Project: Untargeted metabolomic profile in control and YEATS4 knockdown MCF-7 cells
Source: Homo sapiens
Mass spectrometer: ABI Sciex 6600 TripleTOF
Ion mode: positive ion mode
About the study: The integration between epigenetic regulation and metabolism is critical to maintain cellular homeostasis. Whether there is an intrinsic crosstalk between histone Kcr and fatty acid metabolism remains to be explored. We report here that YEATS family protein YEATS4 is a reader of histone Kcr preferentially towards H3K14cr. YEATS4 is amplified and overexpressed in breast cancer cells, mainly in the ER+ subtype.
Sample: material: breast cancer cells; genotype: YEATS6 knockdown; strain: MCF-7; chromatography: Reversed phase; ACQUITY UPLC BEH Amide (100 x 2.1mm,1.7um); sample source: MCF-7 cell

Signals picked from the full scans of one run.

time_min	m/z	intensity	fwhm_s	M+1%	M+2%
4.60	125.646	2.5e3	3	-	-
4.60	1148.167	2.4e3	3	-	-
4.60	476.524	2.4e3	3	-	-
4.60	726.566	2.2e3	3	-	-
4.60	601.549	2.1e3	3	-	-
4.60	83.012	2.1e3	7	-	-
4.60	632.184	2.1e3	3	-	-
4.60	418.005	2.0e3	4	-	-
4.60	531.050	2.0e3	3	-	-
4.60	657.066	1.8e3	3	-	-
4.60	718.577	1.6e3	3	50	-
4.60	407.031	1.5e3	3	-	-
4.60	898.122	1.5e3	3	-	-
4.60	777.098	1.4e3	3	-	-
4.61	433.264	5.2e3	3	22	-
4.61	447.256	3.8e3	3	-	-
4.61	110.075	3.1e3	8	-	-
4.61	702.006	1.5e3	4	-	-
4.61	171.082	1.4e3	8	-	-
4.62	269.171	1.2e4	6	18	-
4.62	557.150	7.6e3	3	-	-
4.62	156.081	4.2e3	4	-	-
4.62	731.426	1.7e3	3	-	-
4.62	435.995	1.6e3	5	-	-
4.64	220.036	1.1e4	3	-	-
4.64	121.068	1.1e4	3	-	-
4.64	753.409	7.7e3	3	41	-
4.64	77.040	5.1e3	3	-	-
4.64	264.082	5.0e3	3	-	-
4.64	261.144	4.9e3	5	-	-
4.64	561.347	4.0e3	3	-	-
4.64	107.052	3.9e3	3	-	-
4.64	109.068	3.4e3	3	-	-
4.64	265.083	2.3e3	3	-	-
4.64	769.384	1.8e3	3	-	-
4.65	246.155	1.1e4	4	11	-
4.65	175.125	7.3e3	8	-	-
4.65	583.329	5.9e3	3	23	-
4.65	112.089	2.5e3	3	-	-
4.65	599.307	2.2e3	3	-	-
